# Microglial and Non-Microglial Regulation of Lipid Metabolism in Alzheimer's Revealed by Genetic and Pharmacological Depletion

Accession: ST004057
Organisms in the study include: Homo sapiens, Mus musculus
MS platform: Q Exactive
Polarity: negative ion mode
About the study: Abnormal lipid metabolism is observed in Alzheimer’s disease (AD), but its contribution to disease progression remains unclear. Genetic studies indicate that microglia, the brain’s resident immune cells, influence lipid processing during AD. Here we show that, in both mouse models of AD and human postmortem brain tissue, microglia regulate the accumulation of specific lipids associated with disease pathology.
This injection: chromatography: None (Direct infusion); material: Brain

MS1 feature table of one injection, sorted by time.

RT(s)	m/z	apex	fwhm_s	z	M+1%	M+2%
132	626.525	2.4e4	8	-	-	-
132	912.456	2.4e4	12	-	-	-
132	753.559	2.3e4	3	-	-	-
132	872.634	2.3e4	3	-	-	-
132	875.924	2.2e4	5	-	-	-
132	572.478	2.2e4	10	-	-	-
132	801.480	2.2e4	3	-	-	-
132	876.932	2.2e4	4	-	-	-
132	898.485	2.2e4	8	-	-	-
132	842.586	2.1e4	5	-	-	-
132	526.955	2.1e4	5	-	-	-
132	775.931	2.1e4	12	-	-	-
132	754.549	2.0e4	4	-	-	-
132	955.927	2.0e4	14	-	-	-
132	751.425	1.9e4	12	-	-	-
132	506.322	1.9e4	3	-	-	-
132	874.650	1.8e4	4	-	-	-
132	879.497	1.6e4	9	-	-	-
132	641.525	1.5e4	7	-	-	-
132	732.550	1.5e4	5	-	-	-
133	902.517	2.8e4	5	1	63	89
133	892.613	2.8e4	12	-	-	-
133	943.504	2.6e4	12	1	89	-
133	609.947	2.6e4	6	-	-	-
133	888.932	2.5e4	4	-	-	-
133	528.306	2.4e4	5	-	-	-
133	861.594	2.1e4	16	-	-	-
133	675.938	1.8e4	4	-	-	-
133	769.499	1.7e4	6	-	-	-
133	626.948	1.7e4	4	-	-	-
133	908.919	1.7e4	7	-	-	-
133	569.440	1.4e4	4	-	-	-
133	918.831	1.3e4	5	-	-	-
134	533.234	3.2e4	13	-	-	-
134	780.552	3.1e4	9	-	-	-
134	892.642	3.0e4	12	-	-	-
134	832.517	2.8e4	12	-	-	-
134	655.504	1.9e4	7	-	-	-
134	730.562	1.9e4	12	-	-	-
134	632.445	1.8e4	13	-	-	-
134	950.441	1.2e4	5	-	-	-
134	879.522	1.2e4	4	-	-	-
136	876.483	1.7e4	8	-	-	-
136	740.424	1.6e4	4	-	-	-
136	847.502	1.5e4	4	-	-	-
136	851.609	1.4e4	7	-	-	-
136	741.500	1.3e4	3	-	-	-
136	833.643	2.3e4	13	-	-	-
137	910.935	1.9e4	8	-	-	-
137	877.668	1.6e4	9	-	-	-
137	539.262	1.4e4	4	-	-	-
138	849.593	1.7e4	9	-	-	-
138	676.946	1.7e4	5	-	-	-
138	781.513	1.6e4	9	-	-	-
138	758.567	1.2e4	6	-	-	-
139	766.513	1.2e5	13	-	-	-
139	886.840	1.2e5	12	-	-	-
139	862.632	1.2e5	13	-	-	-
139	818.624	9.4e4	10	-	-	-
139	920.842	9.3e4	4	-	-	-
139	778.572	8.7e4	13	-	-	-
139	738.504	8.4e4	13	-	-	-
139	850.632	7.8e4	10	-	-	-
139	600.492	7.5e4	13	-	-	-
139	749.529	7.1e4	13	-	-	-
139	858.518	6.0e4	5	-	-	-
139	783.489	5.9e4	7	-	-	-
139	882.527	5.6e4	10	-	-	-
139	876.525	4.7e4	13	1	42	-
139	863.562	3.8e4	7	-	-	-
139	849.656	3.8e4	5	-	-	-
139	818.543	3.7e4	6	-	-	-
139	832.639	3.7e4	13	-	-	-
139	767.396	3.6e4	8	-	-	-
139	829.487	3.5e4	9	-	-	-
139	823.559	3.1e4	13	-	-	-
139	876.932	2.9e4	9	-	-	-
139	794.598	2.7e4	5	-	-	-
139	878.493	2.3e4	15	-	-	-
139	542.949	2.1e4	4	-	-	-
139	888.932	1.7e4	5	-	-	-
139	576.951	1.5e4	5	-	-	-
139	877.623	1.4e4	13	-	-	-
139	810.941	1.3e4	7	-	-	-
139	954.923	1.3e5	6	-	-	-
139	986.912	1.0e5	12	-	-	-
139	854.930	9.2e4	5	-	-	-
139	820.929	8.3e4	5	-	-	-
139	654.944	7.0e4	4	-	-	-
139	754.938	6.5e4	6	-	-	-
139	968.939	5.8e4	7	-	-	-
139	786.848	5.5e4	5	-	-	-
139	720.936	5.4e4	4	-	-	-
139	642.943	4.9e4	3	-	-	-
139	870.925	4.3e4	4	-	-	-
139	717.523	4.2e4	8	-	-	-
139	592.946	4.2e4	4	-	-	-
139	554.951	3.9e4	5	-	-	-
139	792.933	3.6e4	6	-	-	-
139	509.954	3.5e4	2	-	-	-
139	761.514	3.5e4	13	-	-	-
139	813.538	3.4e4	13	-	-	-
139	842.929	3.4e4	5	-	-	-
139	588.953	3.3e4	6	-	-	-
139	822.538	3.3e4	4	-	-	-
139	892.926	3.1e4	5	-	-	-
139	559.950	3.1e4	12	-	-	-
139	770.932	3.1e4	4	-	-	-
139	815.553	3.1e4	7	-	-	-
139	904.926	3.0e4	4	-	-	-
139	800.477	3.0e4	9	-	-	-
139	801.499	2.7e4	6	-	-	-
139	620.943	2.7e4	9	-	-	-
139	688.946	2.6e4	4	-	-	-
139	960.931	2.6e4	6	-	-	-
139	604.948	2.6e4	14	-	-	-
139	725.935	2.5e4	4	-	-	-
139	558.330	2.5e4	4	-	-	-
139	630.537	2.5e4	13	-	-	-
139	813.517	2.4e4	8	-	-	-
139	765.536	2.4e4	6	-	-	-
139	704.942	2.3e4	4	-	-	-
139	785.486	2.2e4	4	-	-	-
139	744.411	2.2e4	5	-	-	-
139	833.502	2.1e4	10	-	-	-
139	726.452	1.9e4	7	-	-	-
139	754.548	1.9e4	4	-	-	-
139	856.516	1.7e4	7	-	-	-
139	760.945	1.6e4	9	-	-	-
139	911.464	1.5e4	6	-	-	-
139	680.572	1.4e4	9	-	-	-
141	748.524	1.3e5	13	-	-	-
141	798.555	1.1e5	3	-	-	-
141	842.525	8.2e4	3	-	-	-
141	795.567	4.7e4	13	-	-	-
141	738.387	3.7e4	10	-	-	-
141	776.546	3.6e4	6	-	-	-
141	850.489	2.9e4	6	-	-	-
141	581.431	2.5e4	12	-	-	-
141	781.473	2.5e4	12	-	-	-
141	790.416	2.3e4	13	-	-	-
141	858.654	2.2e4	7	-	-	-
141	834.575	2.0e4	7	-	-	-
141	944.506	1.9e4	8	-	-	-
141	628.380	1.8e4	3	-	-	-
141	838.537	1.8e4	3	-	-	-
141	941.801	1.4e4	5	-	-	-
141	545.318	1.4e4	4	-	-	-
141	535.230	1.4e4	8	-	-	-
141	654.556	1.3e4	3	-	-	-
144	887.551	1.1e5	2	-	-	-
144	853.505	1.1e5	2	-	-	-
144	828.509	9.5e4	2	-	-	-
144	589.494	7.6e4	3	-	-	-
144	905.618	5.7e4	3	-	-	-
144	882.527	5.6e4	3	-	-	-
144	920.609	4.9e4	2	-	-	-
144	793.528	4.4e4	2	-	-	-
144	829.487	4.1e4	2	-	-	-
144	712.437	3.4e4	2	-	-	-
144	509.373	3.2e4	2	-	-	-
144	888.663	2.9e4	2	-	-	-
144	601.495	2.9e4	3	-	-	-
144	844.603	2.9e4	2	-	-	-
144	876.582	2.2e4	2	-	-	-
144	850.520	2.1e4	2	-	-	-
144	820.540	1.6e4	4	-	-	-
144	754.494	1.6e4	5	-	-	-
144	737.505	4.5e4	2	-	-	-
144	848.650	3.1e4	4	-	-	-
144	558.403	1.1e4	4	-	-	-
147	597.426	1.9e4	4	-	-	-
148	754.572	1.0e5	5	1	39	-
148	756.588	8.6e4	5	1	38	-
148	780.513	5.2e4	6	-	-	-
148	806.566	4.2e4	6	-	-	-
148	772.582	1.5e4	6	-	-	-
148	603.510	1.3e5	4	-	-	-
148	820.929	1.3e5	5	-	-	-
148	589.494	1.2e5	4	1	21	-
148	830.518	1.2e5	3	-	-	-
148	839.558	1.2e5	4	1	36	-
148	760.510	1.2e5	4	-	-	-
148	866.542	1.1e5	4	1	41	-
148	968.939	1.1e5	4	-	-	-
148	754.938	1.1e5	4	-	-	-
148	682.587	1.1e5	4	1	49	33
148	629.488	1.1e5	4	-	-	-
148	500.960	1.0e5	4	-	-	-
148	763.549	1.0e5	4	1	52	-
148	800.496	9.8e4	4	-	-	-
148	554.951	8.6e4	5	-	-	-
148	661.531	8.5e4	4	-	-	-
148	530.299	8.3e4	5	-	-	-
148	886.603	7.7e4	4	-	-	-
148	509.954	7.5e4	4	-	-	-
148	819.529	7.5e4	5	-	-	-
148	720.936	7.5e4	5	-	-	-
148	642.943	7.4e4	6	-	-	-
148	509.373	7.0e4	5	-	-	-
148	592.946	6.9e4	5	-	-	-
148	609.947	6.9e4	4	-	-	-
148	838.625	6.7e4	4	1	77	-
148	842.623	6.5e4	4	1	42	-
148	832.640	6.5e4	5	1	50	-
148	852.838	6.4e4	6	-	-	-
148	892.925	6.3e4	5	-	-	-
148	820.463	5.8e4	5	1	54	-
148	943.504	5.8e4	4	-	-	-
148	829.487	5.7e4	4	-	-	-
148	737.394	5.7e4	5	-	-	-
148	712.437	5.6e4	5	-	-	-
148	831.546	5.5e4	4	-	-	-
148	780.469	5.5e4	5	1	70	-
148	926.929	5.3e4	5	-	-	-
148	846.499	5.2e4	5	-	-	-
148	692.940	5.2e4	6	-	-	-
148	576.951	5.2e4	4	-	-	-
148	601.495	5.1e4	4	-	-	-
148	588.953	5.1e4	6	-	-	-
148	813.539	5.0e4	5	-	-	-
148	820.622	5.0e4	5	-	-	-
148	808.583	4.9e4	4	1	73	-
148	633.501	4.8e4	4	-	-	-
148	881.514	4.8e4	4	-	-	-
148	936.915	4.8e4	4	-	-	-
148	832.499	4.8e4	6	1	64	-
148	876.665	4.8e4	4	-	-	-
148	836.470	4.7e4	6	-	-	-
148	908.919	4.7e4	4	-	-	-
148	737.532	4.5e4	4	-	-	-
148	549.317	4.4e4	4	-	-	-
148	658.523	4.4e4	5	-	-	-
148	629.544	4.3e4	5	-	-	-
148	542.949	4.3e4	4	-	-	-
148	878.519	4.2e4	5	-	-	-
148	770.932	4.1e4	6	-	-	-
148	526.954	4.1e4	3	-	-	-
148	804.934	4.1e4	5	-	-	-
148	681.441	4.1e4	4	-	-	-
148	725.934	4.1e4	2	-	-	-
148	860.938	4.0e4	6	-	-	-
148	556.314	4.0e4	5	-	-	-
148	620.942	4.0e4	4	-	-	-
148	859.622	3.9e4	5	-	-	-
148	688.946	3.8e4	5	-	-	-
148	876.483	3.8e4	3	-	-	-
148	500.276	3.7e4	5	-	-	-
148	533.234	3.7e4	4	-	-	-
148	895.484	3.6e4	6	-	-	-
148	630.537	3.6e4	4	-	-	-
148	546.311	3.5e4	4	-	-	-
148	825.928	3.3e4	5	-	-	-
148	734.531	3.2e4	5	-	-	-
148	958.916	3.1e4	3	-	-	-
148	788.940	3.1e4	6	-	-	-
148	626.948	3.1e4	3	-	-	-
148	903.601	3.0e4	6	-	-	-
148	876.582	3.0e4	4	-	-	-
148	685.588	3.0e4	5	-	-	-
148	581.431	2.9e4	5	-	-	-
148	831.485	2.9e4	4	-	-	-
148	821.484	2.8e4	4	-	-	-
148	872.590	2.8e4	6	-	-	-
148	579.445	2.7e4	5	-	-	-
148	838.517	2.5e4	3	-	-	-
148	870.618	2.4e4	3	-	-	-
148	900.482	2.3e4	6	-	-	-
149	780.552	3.5e4	5	-	-	-
149	780.527	1.3e5	4	1	56	40
149	784.500	1.2e5	4	1	50	-
149	880.532	9.2e4	5	1	43	90
149	814.549	7.4e4	4	-	-	-
149	737.486	5.9e4	4	-	-	-
149	849.656	5.1e4	4	-	-	-
149	902.517	3.3e4	5	-	-	-
149	744.411	3.3e4	2	-	-	-
149	874.486	3.1e4	5	1	83	-
149	946.578	2.8e4	5	-	-	-
149	631.485	2.6e4	6	-	-	-
149	724.429	2.3e4	5	-	-	-
149	886.441	2.3e4	5	-	-	-
149	910.935	2.3e4	6	-	-	-
149	830.625	1.8e4	5	-	-	-
150	736.390	1.3e5	4	-	-	-
150	907.633	1.3e5	4	1	22	-
150	631.504	1.2e5	4	1	38	-
150	794.563	1.2e5	4	1	34	-
150	808.500	1.2e5	5	1	62	-
150	764.533	1.2e5	4	-	-	-
150	628.541	1.2e5	4	-	-	-
150	779.559	1.2e5	4	1	43	38
150	752.497	1.1e5	4	1	34	-
150	812.534	1.1e5	4	-	-	-
150	758.485	1.1e5	4	1	43	20
150	855.501	1.0e5	5	-	-	-
150	654.944	1.0e5	5	-	-	-
150	657.520	9.9e4	4	-	-	-
150	816.571	9.8e4	5	1	45	-
150	847.559	9.4e4	4	-	-	-
150	858.518	9.3e4	5	1	35	-
150	793.595	9.0e4	4	-	-	-
150	660.539	8.9e4	4	-	-	-
150	920.609	8.9e4	4	1	43	49
150	544.314	8.5e4	5	-	-	-
150	774.481	8.2e4	4	-	-	-
150	819.628	7.8e4	4	-	-	-
150	767.517	7.5e4	4	-	-	-
150	816.608	7.5e4	5	1	47	-
150	892.577	7.3e4	5	1	71	74
150	858.619	7.2e4	4	-	-	-
150	934.938	7.2e4	5	-	-	-
150	876.526	7.0e4	5	1	39	-
150	804.468	6.8e4	5	1	55	-
150	830.543	6.8e4	3	-	-	-
150	818.542	6.8e4	5	1	48	-
150	786.848	6.7e4	5	-	-	-
150	793.530	6.7e4	5	-	-	-
150	821.542	6.6e4	4	-	-	-
150	812.513	6.6e4	4	-	-	-
150	679.504	6.5e4	5	1	37	-
150	916.506	6.3e4	5	-	-	-
150	970.916	6.2e4	5	-	-	-
150	724.519	6.2e4	5	-	-	-
150	902.598	5.9e4	5	-	-	-
150	909.545	5.9e4	5	1	52	-
150	742.937	5.8e4	6	-	-	-
150	992.919	5.8e4	5	-	-	-
150	870.924	5.8e4	5	-	-	-
150	894.480	5.7e4	5	-	-	-
150	886.919	5.7e4	5	-	-	-
150	627.376	5.6e4	5	-	-	-
150	821.626	5.4e4	5	-	-	-
150	527.444	5.4e4	4	-	-	-
150	738.387	5.4e4	5	-	-	-
150	767.396	5.3e4	5	-	-	-
150	537.265	5.3e4	4	-	-	-
150	820.850	5.3e4	5	-	-	-
150	892.640	5.2e4	4	-	-	-
150	768.457	5.1e4	5	-	-	-
150	761.514	5.1e4	5	-	-	-
150	782.564	5.0e4	5	-	-	-
150	887.607	5.0e4	5	-	-	-
150	960.931	5.0e4	5	-	-	-
150	863.562	5.0e4	5	1	70	-
150	630.492	4.9e4	4	-	-	-
150	942.922	4.8e4	5	-	-	-
150	921.925	4.7e4	5	-	-	-
150	842.586	4.7e4	5	3	103	-
150	709.454	4.7e4	4	-	-	-
150	659.944	4.6e4	6	-	-	-
150	976.925	4.6e4	5	-	-	-
150	831.523	4.5e4	4	-	-	-
150	559.950	4.5e4	4	-	-	-
150	872.516	4.5e4	5	-	-	-
150	918.592	4.5e4	5	1	69	-
150	775.931	4.5e4	6	-	-	-
150	820.482	4.5e4	4	-	-	-
150	603.473	4.4e4	5	-	-	-
150	581.291	4.3e4	4	-	-	-
150	704.942	4.2e4	4	-	-	-
150	825.520	4.1e4	6	-	-	-
150	760.414	4.1e4	6	-	-	-
150	868.947	4.1e4	4	-	-	-
150	850.606	4.0e4	5	-	-	-
150	792.933	4.0e4	6	-	-	-
150	878.493	4.0e4	5	-	-	-
150	910.460	4.0e4	6	1	58	71
150	876.932	4.0e4	6	-	-	-
150	874.650	3.9e4	4	-	-	-
150	865.498	3.9e4	4	-	-	-
150	872.634	3.9e4	4	-	-	-
150	876.619	3.8e4	5	1	77	-
150	604.948	3.8e4	6	-	-	-
150	662.535	3.8e4	4	-	-	-
150	904.926	3.7e4	4	-	-	-
150	709.940	3.6e4	4	-	-	-
150	830.483	3.6e4	5	-	-	-
150	892.613	3.6e4	5	-	-	-
150	790.592	3.5e4	6	-	-	-
150	888.932	3.4e4	5	-	-	-
150	955.927	3.4e4	5	-	-	-
150	850.519	3.4e4	5	-	-	-
150	572.478	3.4e4	4	-	-	-
150	848.516	3.4e4	4	-	-	-
150	898.485	3.4e4	4	-	-	-
150	826.937	3.4e4	6	-	-	-
150	887.844	3.3e4	6	-	-	-
150	898.505	3.3e4	6	-	-	-
150	721.501	3.3e4	5	-	-	-
150	675.938	3.3e4	4	-	-	-
150	944.507	3.2e4	5	-	-	-
150	888.663	3.2e4	6	1	76	-
150	726.943	3.1e4	4	-	-	-
150	558.330	3.1e4	4	-	-	-
150	820.602	3.1e4	5	-	-	-
150	718.535	3.1e4	4	-	-	-
150	884.444	3.1e4	4	-	-	-
150	987.916	3.0e4	6	-	-	-
150	953.835	3.0e4	5	-	-	-
